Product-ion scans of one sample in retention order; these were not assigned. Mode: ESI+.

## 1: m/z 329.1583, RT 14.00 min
123.0418 , 167
137.0619 , 81
139.0590 , 81
142.0807 , 67
153.0701 , 134
155.0862 , 100
165.0682 , 70
169.0651 , 72
183.0623 , 222
185.0608 , 107
204.8641 , 69
212.0820 , 79
213.0537 , 93
213.0982 , 67
239.0676 , 84
245.8824 , 120
253.1046 , 86
253.1294 , 70
255.1183 , 182
256.0657 , 69
269.1195 , 148
270.0862 , 91
271.0971 , 213
281.1454 , 101
285.1082 , 100
297.0760 , 72
297.1075 , 110
327.1591 , 999

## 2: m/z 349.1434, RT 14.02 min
109.0614 , 52
110.1047 , 95
148.0320 , 65
151.0803 , 59
175.0416 , 82
177.0919 , 78
184.8907 , 121
193.0797 , 72
219.0981 , 74
235.1004 , 59
235.1361 , 52
237.1124 , 61
244.1722 , 46
275.1149 , 69
279.1260 , 65
289.1039 , 67
289.1385 , 132
289.1836 , 95
291.1546 , 117
293.1376 , 52
303.1887 , 78
331.1682 , 97
333.2139 , 48
347.1396 , 89
347.1872 , 61
347.2130 , 97
347.2572 , 165
349.1443 , 999

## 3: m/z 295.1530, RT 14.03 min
90.9801 , 195
123.0377 , 152
158.9635 , 222
159.1121 , 46
160.0354 , 62
161.0921 , 137
165.0776 , 64
169.0533 , 56
179.0658 , 96
207.1054 , 75
213.0545 , 46
214.0566 , 50
219.1017 , 52
221.1167 , 118
226.9634 , 81
227.9626 , 48
231.1782 , 98
234.0485 , 60
235.0939 , 56
236.1380 , 58
237.1104 , 239
249.9758 , 60
250.1743 , 58
254.9901 , 81
290.0130 , 48
293.1380 , 216
293.1736 , 83
295.1550 , 999

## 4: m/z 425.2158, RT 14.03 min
101.0724 , 129
137.0563 , 279
149.0538 , 101
153.0582 , 178
165.0860 , 270
180.0767 , 101
181.1111 , 107
183.0664 , 126
190.9064 , 181
191.1049 , 153
207.0945 , 169
222.9812 , 110
231.0798 , 150
235.1366 , 123
237.0685 , 98
237.1102 , 169
251.0822 , 101
255.1154 , 175
263.1616 , 116
265.0832 , 135
268.2242 , 126
291.1586 , 138
305.1390 , 104
313.1243 , 135
321.1662 , 120
423.1997 , 368
423.2371 , 518
425.2166 , 999

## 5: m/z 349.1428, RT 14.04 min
82.9452 , 90
90.9756 , 85
136.0504 , 90
150.0612 , 75
151.1225 , 92
179.0708 , 152
207.1381 , 70
222.0883 , 104
223.0916 , 82
231.0703 , 82
231.0933 , 143
235.0939 , 82
237.1090 , 104
250.1403 , 92
252.1667 , 80
263.1306 , 150
265.1078 , 133
281.1318 , 97
281.1679 , 85
282.2846 , 73
283.0980 , 70
289.1373 , 75
291.2002 , 85
303.1362 , 80
347.1434 , 237
347.1828 , 385
347.2220 , 145
349.1458 , 999

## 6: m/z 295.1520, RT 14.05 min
80.9512 , 90
90.9761 , 269
91.9804 , 82
115.9623 , 78
123.0419 , 283
158.9653 , 96
160.0394 , 66
165.0555 , 66
167.0008 , 62
169.0451 , 78
179.0669 , 151
195.0961 , 105
196.0685 , 70
207.8807 , 52
213.0748 , 66
226.9563 , 175
227.9574 , 66
234.1232 , 64
235.1323 , 62
237.0956 , 183
237.1410 , 64
238.1078 , 62
242.1128 , 56
252.0673 , 78
275.0464 , 82
275.1281 , 80
293.1195 , 84
295.1526 , 999

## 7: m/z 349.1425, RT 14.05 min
80.9521 , 88
115.9629 , 61
122.1063 , 113
149.0186 , 77
183.1390 , 88
199.0382 , 58
211.0978 , 127
213.0106 , 58
221.0334 , 66
231.0640 , 72
233.1564 , 80
245.0771 , 77
245.1507 , 91
277.1761 , 75
284.1302 , 127
288.0902 , 127
291.1286 , 58
292.1544 , 63
293.1696 , 69
302.9501 , 58
303.1882 , 121
307.1143 , 97
312.8552 , 88
333.1329 , 66
347.1761 , 155
347.2296 , 63
347.2542 , 58
349.1452 , 999

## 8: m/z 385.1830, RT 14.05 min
80.9435 , 99
123.0413 , 296
132.9887 , 194
135.9701 , 112
137.0583 , 170
138.0597 , 99
179.1060 , 140
181.0829 , 323
183.0611 , 131
193.0784 , 131
197.0806 , 164
209.0790 , 260
217.9306 , 99
242.1120 , 120
253.1121 , 266
255.1192 , 367
256.1730 , 148
295.1496 , 156
312.1425 , 110
314.0245 , 118
314.9652 , 129
325.1521 , 104
331.0801 , 126
337.1961 , 112
356.0974 , 101
383.1707 , 441
383.2695 , 101
385.1851 , 999

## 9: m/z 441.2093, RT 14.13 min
90.9778 , 148
121.0617 , 275
123.0405 , 441
151.0773 , 212
155.0848 , 134
177.0900 , 131
179.0712 , 304
191.0692 , 127
193.0831 , 194
235.1290 , 205
251.1253 , 134
253.1051 , 194
255.1214 , 191
259.1260 , 131
267.1281 , 219
281.1409 , 131
295.1355 , 131
304.2024 , 145
344.1360 , 212
357.9482 , 127
363.1893 , 155
365.1547 , 152
385.1819 , 275
390.2191 , 131
391.2043 , 155
439.2068 , 607
439.2753 , 219
441.2087 , 999

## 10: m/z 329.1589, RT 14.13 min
97.0654 , 80
116.9753 , 80
128.0643 , 156
133.9795 , 85
138.0630 , 156
155.0869 , 241
183.0642 , 87
191.0716 , 110
195.0959 , 78
204.1047 , 82
207.1254 , 85
229.0563 , 95
231.1014 , 85
239.0728 , 325
241.0482 , 131
244.0699 , 91
254.1116 , 85
255.1044 , 120
259.0982 , 108
262.8993 , 91
271.0961 , 370
272.1014 , 163
285.1056 , 120
286.1190 , 186
295.1293 , 80
297.1132 , 148
327.1559 , 828
329.1582 , 999

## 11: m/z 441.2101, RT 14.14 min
83.0089 , 126
123.0413 , 245
147.9946 , 120
149.0355 , 111
164.0818 , 138
181.0867 , 239
183.0630 , 111
209.0814 , 153
211.0995 , 111
223.0988 , 138
237.1075 , 392
239.0883 , 221
242.8517 , 117
249.1544 , 117
251.1306 , 120
255.1204 , 176
265.1352 , 117
309.1691 , 191
311.1496 , 197
351.2031 , 212
369.1912 , 161
381.1968 , 126
389.7101 , 114
403.1902 , 170
438.2161 , 168
439.1822 , 407
439.2414 , 520
441.2128 , 999

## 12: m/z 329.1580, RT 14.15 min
101.0570 , 71
135.1185 , 79
137.0570 , 255
155.0839 , 154
157.1006 , 91
169.0724 , 87
181.0840 , 73
194.8695 , 81
201.0616 , 85
205.1418 , 73
212.8844 , 71
213.0537 , 71
241.0906 , 122
242.0836 , 69
253.0812 , 128
255.0779 , 89
271.0954 , 304
273.3383 , 71
280.1062 , 89
283.0939 , 79
285.1201 , 122
291.0781 , 75
297.1134 , 118
298.1235 , 91
326.9642 , 71
327.1581 , 999
327.2543 , 156
329.1551 , 197

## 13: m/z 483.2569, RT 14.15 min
101.0725 , 120
111.1150 , 135
117.9576 , 145
121.0633 , 198
123.0405 , 230
123.0788 , 170
137.0599 , 255
151.0691 , 117
177.0932 , 163
207.0950 , 142
211.0950 , 166
225.0771 , 128
253.0386 , 135
253.1429 , 117
265.0935 , 135
271.1093 , 131
293.1774 , 170
295.1526 , 237
311.1389 , 131
314.9680 , 117
351.1401 , 170
395.2137 , 145
423.0202 , 156
423.2452 , 142
438.9641 , 120
481.1969 , 131
481.2623 , 999
483.2519 , 578

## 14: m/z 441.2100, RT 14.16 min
104.0761 , 118
123.0408 , 560
137.0584 , 266
157.8000 , 150
162.0627 , 121
177.0900 , 217
179.0693 , 127
181.0851 , 390
183.0648 , 167
193.0809 , 133
197.0802 , 170
209.0819 , 147
237.1053 , 173
249.1131 , 147
250.0750 , 144
251.1032 , 130
253.1020 , 211
255.1229 , 280
261.1523 , 113
275.0564 , 147
295.1457 , 199
309.1743 , 150
311.1479 , 199
325.1655 , 188
353.6730 , 167
439.2013 , 318
439.2267 , 375
441.2140 , 999

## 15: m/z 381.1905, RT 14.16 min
137.0557 , 149
147.1230 , 123
163.0722 , 120
166.0956 , 123
181.0833 , 146
193.0830 , 149
197.0822 , 205
207.0665 , 120
209.0811 , 257
216.0399 , 120
217.1201 , 131
235.0966 , 172
239.0907 , 152
251.1269 , 140
258.0864 , 205
271.0975 , 210
277.1509 , 149
295.1217 , 184
309.1352 , 143
309.1556 , 137
313.1461 , 827
314.1452 , 164
319.1594 , 134
321.1317 , 166
361.1483 , 120
379.1730 , 240
379.2160 , 248
381.1883 , 999

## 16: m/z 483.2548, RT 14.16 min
123.0382 , 261
163.0568 , 92
165.0514 , 100
181.0858 , 240
183.1642 , 113
193.1185 , 103
197.0804 , 155
208.8889 , 90
217.1218 , 95
225.0692 , 108
237.1026 , 90
248.3054 , 97
251.1196 , 129
283.1197 , 103
293.1635 , 90
295.1421 , 103
330.0134 , 90
345.2375 , 158
367.1632 , 121
410.1742 , 92
412.7978 , 95
422.2994 , 95
441.1222 , 134
480.2921 , 103
481.2054 , 293
481.2502 , 999
481.4209 , 97
483.2585 , 335

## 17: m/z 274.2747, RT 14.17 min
88.0803 , 73
144.0849 , 143
149.0168 , 118
160.0319 , 76
161.0942 , 84
161.9931 , 76
164.0422 , 98
165.0657 , 76
172.0775 , 188
202.0850 , 166
203.0944 , 45
205.0024 , 39
209.9140 , 73
217.1039 , 76
226.0912 , 104
230.2458 , 87
256.1311 , 166
256.2603 , 241
274.2768 , 999

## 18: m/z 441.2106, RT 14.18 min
123.0400 , 402
137.0583 , 249
155.0332 , 122
164.1188 , 113
165.0564 , 116
179.0687 , 192
181.0869 , 246
193.0870 , 184
193.1862 , 110
196.0685 , 139
197.0801 , 190
211.0965 , 260
225.1170 , 156
235.0912 , 113
237.0836 , 133
237.1125 , 263
238.9017 , 122
246.9618 , 116
283.1219 , 133
311.1454 , 241
312.0767 , 147
321.1726 , 153
340.1589 , 136
381.0732 , 113
439.1963 , 521
439.2334 , 739
439.3018 , 130
441.2137 , 999

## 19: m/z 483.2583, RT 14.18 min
123.0500 , 170
127.0184 , 198
151.0792 , 221
155.0428 , 157
162.0453 , 157
168.9813 , 157
173.0140 , 184
179.0670 , 157
190.9916 , 175
209.1216 , 193
211.0903 , 157
222.1285 , 180
235.1008 , 295
237.0765 , 235
237.1102 , 428
237.1443 , 161
263.1270 , 359
267.1236 , 309
293.1358 , 230
315.1901 , 166
345.2309 , 262
353.1499 , 207
418.2206 , 226
425.1956 , 180
480.3898 , 207
481.1975 , 322
481.2507 , 999
483.2583 , 644

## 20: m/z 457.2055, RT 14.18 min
109.9128 , 352
123.0450 , 308
124.0368 , 320
137.0546 , 396
138.0628 , 245
145.0236 , 283
158.9870 , 346
193.0848 , 232
207.0639 , 239
211.0937 , 609
223.9016 , 258
230.1006 , 295
237.1478 , 471
255.1108 , 289
258.9775 , 232
265.1402 , 245
267.0952 , 232
296.1606 , 232
306.9848 , 283
311.1435 , 314
326.1783 , 239
381.1895 , 490
415.9712 , 239
441.3401 , 239
455.1913 , 383
455.2218 , 622
455.2735 , 320
457.2049 , 999

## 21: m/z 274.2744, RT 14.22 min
97.0588 , 70
107.9651 , 72
115.0500 , 56
124.0790 , 78
133.0506 , 60
134.9498 , 62
148.9366 , 50
167.9732 , 105
189.1621 , 54
189.8969 , 47
193.0077 , 54
202.0862 , 147
203.0932 , 99
205.0496 , 43
206.9756 , 60
214.0749 , 74
216.9281 , 64
224.1066 , 43
228.0198 , 64
233.8484 , 74
241.1396 , 60
255.2467 , 33
256.1312 , 54
274.2765 , 999

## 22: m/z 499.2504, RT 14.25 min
123.0405 , 999
137.0564 , 317
160.0310 , 216
163.0734 , 238
174.0622 , 189
181.0829 , 185
197.0784 , 299
210.0840 , 185
219.1011 , 176
223.1001 , 238
225.0835 , 185
226.9435 , 189
237.1049 , 462
251.1270 , 400
265.1031 , 198
267.1217 , 251
291.1628 , 216
295.1477 , 541
298.0989 , 176
307.1402 , 176
367.1573 , 180
389.2702 , 180
496.2614 , 216
496.3110 , 180
496.3618 , 229
497.2373 , 647
497.2739 , 660
499.2513 , 916

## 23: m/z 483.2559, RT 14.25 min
80.9468 , 198
109.0222 , 249
123.0389 , 148
173.0090 , 152
177.0884 , 270
178.1009 , 253
181.0043 , 156
191.0709 , 160
192.0696 , 152
193.0499 , 148
197.0798 , 303
216.9292 , 152
219.0978 , 169
237.1126 , 371
238.1518 , 160
259.0843 , 160
291.1519 , 173
293.1304 , 295
295.1101 , 194
295.1518 , 160
306.1406 , 156
311.1529 , 152
345.2428 , 333
353.1943 , 245
354.1944 , 173
480.2180 , 160
480.2828 , 152
481.2444 , 999

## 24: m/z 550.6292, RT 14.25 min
109.1018 , 38
121.0996 , 40
124.0416 , 38
153.0214 , 43
184.9886 , 52
186.8858 , 39
195.0934 , 38
197.0827 , 52
223.0910 , 57
237.1067 , 47
256.0990 , 47
258.9804 , 41
267.1209 , 41
294.1761 , 65
295.1176 , 43
295.1486 , 112
298.3338 , 70
389.2387 , 40
423.1957 , 44
435.2601 , 41
448.2094 , 41
479.2438 , 42
547.2868 , 75
547.3513 , 65
547.4033 , 38
547.4460 , 40
548.4146 , 52
550.6251 , 999

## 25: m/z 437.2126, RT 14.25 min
115.9632 , 147
121.0560 , 220
124.0161 , 155
151.0337 , 147
165.0500 , 147
170.0513 , 151
179.0703 , 318
181.0894 , 147
191.1063 , 151
191.1464 , 159
193.0817 , 387
197.0814 , 143
209.0805 , 253
211.0535 , 171
226.0716 , 147
253.1011 , 204
261.1114 , 175
303.1960 , 151
305.9955 , 204
311.0945 , 163
370.1609 , 167
377.2860 , 204
378.2716 , 159
403.1817 , 184
406.8587 , 147
435.1947 , 265
435.2292 , 481
437.2172 , 999

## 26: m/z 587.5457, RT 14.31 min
99.0425 , 120
123.0395 , 178
125.0616 , 169
137.0558 , 267
139.0192 , 110
177.0876 , 129
181.0807 , 199
194.0582 , 107
209.1066 , 101
211.0531 , 107
213.0475 , 135
233.1452 , 104
327.1776 , 138
340.2991 , 110
380.7185 , 107
421.1773 , 120
501.2270 , 113
509.2375 , 113
529.4088 , 101
545.8555 , 135
550.2736 , 113
568.3436 , 110
584.1799 , 126
584.5108 , 104
585.2840 , 285
585.3508 , 205
585.4560 , 172
587.5419 , 999

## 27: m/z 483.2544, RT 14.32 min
80.9508 , 217
121.0626 , 353
123.0427 , 255
123.0795 , 123
125.0197 , 180
132.9853 , 129
152.0673 , 123
163.1482 , 135
181.0807 , 252
193.0821 , 139
193.1289 , 132
197.0800 , 173
207.0887 , 151
214.1443 , 123
233.1438 , 148
237.1077 , 211
239.1257 , 189
263.1577 , 126
268.9308 , 126
295.1150 , 202
309.1319 , 284
322.1711 , 123
355.1372 , 186
369.1916 , 126
415.2046 , 158
481.1768 , 129
481.2365 , 555
483.2523 , 999

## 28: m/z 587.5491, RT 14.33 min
81.0319 , 361
105.1100 , 453
119.9753 , 402
121.0592 , 381
137.0592 , 999
141.0748 , 381
163.0761 , 474
166.0747 , 361
171.0130 , 433
176.9829 , 412
179.0648 , 546
184.9832 , 526
189.1295 , 350
209.0792 , 381
222.9572 , 453
235.1024 , 402
249.1458 , 361
255.1119 , 361
270.1761 , 340
274.0805 , 371
281.1391 , 392
323.2208 , 371
337.1935 , 350
365.1149 , 381
371.1635 , 474
403.1608 , 392
473.7003 , 361
499.0551 , 392

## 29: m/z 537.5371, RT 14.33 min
123.0427 , 101
137.0556 , 147
161.0906 , 83
166.8053 , 86
179.0707 , 122
181.0325 , 133
181.0858 , 138
185.0492 , 88
209.0752 , 129
211.0954 , 203
223.0975 , 126
239.0877 , 95
279.1612 , 167
281.2956 , 264
282.2773 , 999
283.2819 , 602
299.3126 , 225
302.9861 , 120
318.7899 , 395
321.1991 , 92
404.2007 , 88
409.2097 , 90
426.7988 , 101
453.7865 , 126
471.7953 , 174
489.8022 , 622
535.2773 , 144
537.5307 , 557

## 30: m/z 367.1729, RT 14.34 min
113.1068 , 84
122.0978 , 89
123.0429 , 427
147.0394 , 81
161.0177 , 128
163.0707 , 96
166.0922 , 91
167.0340 , 76
177.0838 , 72
179.0690 , 84
184.8881 , 99
193.0820 , 168
195.0992 , 72
201.1063 , 84
221.0737 , 79
223.0913 , 72
226.9527 , 89
237.1088 , 553
251.1331 , 74
261.1501 , 131
293.1380 , 178
295.1493 , 72
309.1274 , 123
365.0014 , 106
365.0986 , 190
365.1516 , 242
365.1935 , 659
367.1779 , 999

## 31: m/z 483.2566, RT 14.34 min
123.0434 , 344
135.0487 , 141
137.0623 , 212
158.9553 , 132
158.9818 , 105
163.0751 , 117
164.0802 , 108
192.0720 , 114
195.1053 , 141
198.0900 , 108
204.9956 , 160
209.0789 , 209
225.1075 , 169
235.1278 , 206
237.1077 , 145
251.0616 , 108
267.1185 , 111
270.9903 , 120
283.1169 , 126
293.1716 , 203
311.1804 , 145
345.2431 , 114
355.0769 , 126
362.2691 , 111
480.2627 , 117
481.2086 , 292
481.2512 , 999
483.2556 , 480

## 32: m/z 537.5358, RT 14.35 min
85.1013 , 70
172.8575 , 107
179.0704 , 69
191.0691 , 72
216.9172 , 107
228.8027 , 83
235.1269 , 105
237.1116 , 77
241.1856 , 70
281.0697 , 160
281.2985 , 156
282.2813 , 999
283.2823 , 164
291.1668 , 72
299.3050 , 231
300.3086 , 85
325.8083 , 105
379.0836 , 83
381.8073 , 107
407.2105 , 109
426.7948 , 94
453.7874 , 80
489.8087 , 517
491.8051 , 72
507.8208 , 101
508.8019 , 78
535.2640 , 169
537.5322 , 546

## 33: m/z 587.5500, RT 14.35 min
111.0380 , 99
121.0669 , 78
122.0303 , 103
125.0601 , 80
135.1151 , 72
149.0419 , 84
167.0778 , 70
170.9632 , 78
181.0899 , 72
189.0101 , 115
207.0986 , 72
243.1687 , 74
261.0761 , 70
269.1324 , 74
309.1653 , 134
321.1370 , 78
333.0773 , 70
342.1607 , 97
345.2371 , 97
416.8768 , 70
445.2055 , 70
448.2432 , 78
507.2845 , 74
544.7122 , 91
559.2561 , 74
585.3062 , 204
585.3751 , 82
587.5455 , 999

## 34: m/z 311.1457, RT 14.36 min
91.0094 , 73
107.9658 , 98
123.0443 , 346
131.1265 , 124
142.9012 , 101
153.0609 , 101
158.9657 , 91
159.0463 , 124
161.0205 , 78
163.0701 , 101
169.0452 , 164
179.0694 , 96
181.0843 , 245
204.0360 , 88
207.0751 , 101
215.0498 , 86
219.1013 , 81
237.1109 , 396
251.1303 , 141
253.0985 , 96
259.1112 , 108
269.1399 , 88
275.0894 , 98
286.0691 , 91
309.0753 , 91
309.1351 , 510
309.1642 , 394
311.1493 , 999

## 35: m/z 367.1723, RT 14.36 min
80.9533 , 65
90.9760 , 63
94.0372 , 71
123.0432 , 145
125.0572 , 73
137.0580 , 385
153.0502 , 84
177.0909 , 108
179.0723 , 196
181.0816 , 167
193.1183 , 75
197.0777 , 65
209.0780 , 124
237.1092 , 294
238.1105 , 114
249.0873 , 82
252.8743 , 69
277.0630 , 77
282.1003 , 75
295.1224 , 65
307.1075 , 65
307.1553 , 126
307.1928 , 84
309.1661 , 65
348.7132 , 77
365.1382 , 363
365.1923 , 363
367.1705 , 999

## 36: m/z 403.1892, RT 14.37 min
80.9480 , 651
82.9436 , 288
90.9787 , 325
121.0612 , 273
127.0956 , 265
134.9986 , 318
135.0763 , 295
137.0556 , 386
167.0304 , 310
191.0985 , 257
193.1564 , 250
199.9936 , 242
205.0878 , 303
266.0887 , 242
270.1058 , 242
271.1012 , 409
334.1146 , 492
335.1213 , 999
335.2242 , 303
343.2261 , 909
354.9818 , 318
359.0714 , 250
360.3237 , 257
362.0068 , 288
370.1008 , 310
401.1718 , 810
401.2212 , 265
401.2814 , 288

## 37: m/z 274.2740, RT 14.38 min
78.9523 , 226
80.9471 , 333
88.0767 , 946
97.0630 , 386
99.0458 , 559
103.0148 , 373
130.0744 , 626
133.9321 , 453
144.0784 , 306
150.0065 , 453
172.0742 , 999
174.0889 , 173
206.0522 , 439
209.0768 , 453
219.0378 , 426
233.0460 , 439
256.1296 , 679
256.2614 , 906
269.8766 , 426

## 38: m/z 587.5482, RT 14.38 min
123.0413 , 216
132.9850 , 123
137.0585 , 247
146.0287 , 143
153.0473 , 127
165.0546 , 123
179.0647 , 143
182.9008 , 139
183.0965 , 120
192.0322 , 135
196.1027 , 158
212.0995 , 174
226.9531 , 181
241.0986 , 170
250.1060 , 123
251.1302 , 139
253.1085 , 251
278.9340 , 139
293.1666 , 127
325.1668 , 123
327.1391 , 123
345.2398 , 150
365.2098 , 170
371.1368 , 123
585.2555 , 147
585.4851 , 293
585.5234 , 143
587.5453 , 999

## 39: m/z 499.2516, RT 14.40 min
90.9784 , 243
132.9861 , 197
150.0910 , 183
158.9656 , 449
177.1645 , 220
191.0288 , 266
195.1034 , 275
226.9518 , 325
237.1042 , 179
240.9732 , 238
250.9419 , 183
261.1714 , 170
267.1168 , 330
269.1331 , 197
271.1195 , 289
276.9612 , 188
294.1886 , 275
295.0686 , 215
295.1480 , 298
319.2236 , 183
353.1913 , 238
367.0827 , 197
369.1961 , 179
370.2354 , 170
393.1786 , 170
497.2383 , 600
497.2688 , 999
499.2504 , 765

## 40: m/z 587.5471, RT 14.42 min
103.0130 , 86
123.0419 , 76
125.0562 , 111
144.9864 , 86
152.0836 , 79
157.0476 , 97
181.0825 , 92
216.9250 , 79
226.9470 , 139
253.1048 , 97
266.0833 , 81
283.0910 , 88
286.1402 , 90
329.1486 , 118
338.1247 , 86
375.2436 , 88
417.3007 , 83
484.0613 , 92
501.3878 , 79
517.2805 , 86
521.8668 , 88
542.8459 , 111
561.3425 , 81
572.2438 , 79
585.2759 , 345
585.3215 , 120
585.5493 , 169
587.5529 , 999

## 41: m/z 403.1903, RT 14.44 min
80.9470 , 187
90.9759 , 210
97.0644 , 292
107.9665 , 164
123.0408 , 999
139.1131 , 175
160.0314 , 175
212.0954 , 257
222.0865 , 193
235.1356 , 175
251.0852 , 199
261.0716 , 187
265.2465 , 222
271.1183 , 380
287.1671 , 228
291.1086 , 245
333.8185 , 193
335.1252 , 386
339.0201 , 193
343.2123 , 280
345.2391 , 263
355.0858 , 169
361.2441 , 333
389.1178 , 175
401.1798 , 555
401.2082 , 339
401.2852 , 245
403.1897 , 952

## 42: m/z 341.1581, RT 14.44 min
99.0423 , 221
116.0715 , 181
121.0614 , 181
123.0466 , 166
125.0230 , 201
136.0286 , 191
137.0562 , 161
177.0147 , 201
181.0519 , 166
189.1262 , 156
191.9081 , 156
204.0571 , 226
205.0797 , 276
208.1996 , 181
237.1105 , 146
242.1165 , 196
255.0519 , 151
255.1195 , 186
271.0946 , 181
274.1248 , 186
279.1231 , 186
295.0124 , 146
298.9305 , 161
313.0797 , 251
339.1461 , 276
339.1831 , 346
339.3415 , 437
341.1574 , 999

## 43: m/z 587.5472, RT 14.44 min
90.9796 , 96
121.0624 , 80
181.0897 , 73
195.1007 , 87
215.0662 , 80
279.1350 , 75
295.1214 , 96
321.1386 , 73
325.8262 , 80
327.1481 , 146
345.2384 , 114
347.2544 , 119
349.1025 , 73
385.2218 , 89
407.0226 , 87
416.8402 , 84
419.1982 , 78
463.1024 , 78
475.1004 , 75
476.1300 , 107
499.2478 , 73
522.8243 , 91
527.2616 , 84
569.4161 , 73
584.3095 , 75
585.2871 , 176
585.5447 , 112
587.5514 , 999

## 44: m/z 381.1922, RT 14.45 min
80.9465 , 436
118.9693 , 278
123.0413 , 936
125.0202 , 379
137.0551 , 221
146.9976 , 234
159.0926 , 253
163.0077 , 291
175.9618 , 266
179.1044 , 436
193.0878 , 272
197.0808 , 335
209.0753 , 550
229.0571 , 215
243.0201 , 234
243.9404 , 253
248.1108 , 209
252.0938 , 209
257.0863 , 215
258.0864 , 297
313.1455 , 449
315.1418 , 228
321.1344 , 379
323.1739 , 360
333.1951 , 246
361.1989 , 253
379.2026 , 999
379.2639 , 272

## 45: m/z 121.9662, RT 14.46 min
80.9232 , 73
103.9576 , 98
121.9657 , 999

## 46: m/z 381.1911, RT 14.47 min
121.0618 , 370
137.0581 , 380
147.0006 , 161
169.0509 , 239
174.0647 , 190
179.0709 , 214
185.9918 , 190
195.0983 , 175
219.0969 , 180
226.1522 , 229
237.1130 , 195
237.1465 , 249
251.0908 , 214
253.0847 , 185
263.0959 , 195
273.1461 , 185
279.1964 , 224
295.1547 , 175
305.0702 , 205
308.1259 , 185
313.1454 , 916
321.1677 , 322
324.1502 , 195
348.1500 , 229
379.1053 , 200
379.1701 , 712
379.2092 , 585
381.1887 , 999

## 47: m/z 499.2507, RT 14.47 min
80.9480 , 171
90.9790 , 793
117.9563 , 225
123.0390 , 475
137.0602 , 436
158.9636 , 416
181.0811 , 573
184.9805 , 250
193.0848 , 191
195.0963 , 260
197.0778 , 240
203.0656 , 220
223.0963 , 313
226.9509 , 568
251.1355 , 397
253.1046 , 490
259.1305 , 191
269.1340 , 568
308.9104 , 206
311.1517 , 348
339.1185 , 176
362.9218 , 206
367.1749 , 181
369.1903 , 353
451.2313 , 206
497.1697 , 274
497.2541 , 803
499.2491 , 999

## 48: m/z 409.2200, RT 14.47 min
113.0613 , 145
123.0466 , 130
137.0548 , 172
148.0877 , 133
153.0538 , 145
154.9685 , 149
161.0964 , 145
179.0695 , 141
181.0883 , 145
183.0649 , 133
210.0782 , 137
211.1122 , 133
216.9226 , 549
219.0400 , 191
220.0789 , 149
221.0723 , 145
225.0756 , 126
237.1124 , 286
249.1060 , 133
281.1284 , 191
287.1324 , 141
307.1956 , 133
341.0421 , 160
349.1956 , 145
349.2403 , 179
407.1852 , 347
407.2086 , 259
409.2240 , 999

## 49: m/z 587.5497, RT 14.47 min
125.0563 , 94
163.0713 , 60
180.0695 , 80
181.0868 , 70
191.0725 , 70
196.0984 , 72
198.0813 , 65
213.0725 , 63
223.0955 , 61
250.1925 , 72
257.1487 , 72
287.1307 , 99
304.1629 , 69
321.2515 , 61
343.1347 , 63
345.2433 , 83
349.1489 , 123
352.9831 , 69
385.1648 , 74
419.2149 , 70
476.3648 , 72
519.2645 , 63
531.2213 , 70
539.0361 , 69
584.2664 , 69
585.2827 , 293
585.3243 , 166
587.5432 , 999

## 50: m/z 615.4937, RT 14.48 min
123.0428 , 229
124.0880 , 201
125.0181 , 215
127.0761 , 215
164.0798 , 167
165.0434 , 182
187.0437 , 158
193.0825 , 158
205.1186 , 191
223.0917 , 177
226.9541 , 253
232.0951 , 191
251.1348 , 167
254.1151 , 177
275.3267 , 163
279.1653 , 201
297.1692 , 172
329.1570 , 191
379.2064 , 172
405.8173 , 163
411.2360 , 163
419.1399 , 182
531.9532 , 163
559.5031 , 229
567.2659 , 172
613.3148 , 249
613.5594 , 359
615.5024 , 999

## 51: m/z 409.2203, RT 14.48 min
80.9504 , 137
121.0649 , 120
124.0429 , 102
138.0674 , 85
179.0678 , 113
181.0864 , 87
193.0829 , 85
202.9923 , 90
205.0561 , 83
216.9224 , 146
220.1695 , 83
221.0831 , 85
225.2528 , 90
235.0841 , 109
237.1152 , 99
249.1559 , 104
267.1167 , 99
277.0044 , 85
279.1612 , 85
295.1484 , 90
306.2090 , 99
321.1252 , 130
349.2317 , 85
407.1618 , 234
407.2035 , 524
407.2510 , 146
407.3051 , 137
409.2253 , 999

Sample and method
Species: Citrus sinensis
Mass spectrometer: maXis 4G
Preparation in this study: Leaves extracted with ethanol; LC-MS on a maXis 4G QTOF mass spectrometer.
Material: leaf
Method: maXis 4G LC-MS
Extract: ethanol
Project: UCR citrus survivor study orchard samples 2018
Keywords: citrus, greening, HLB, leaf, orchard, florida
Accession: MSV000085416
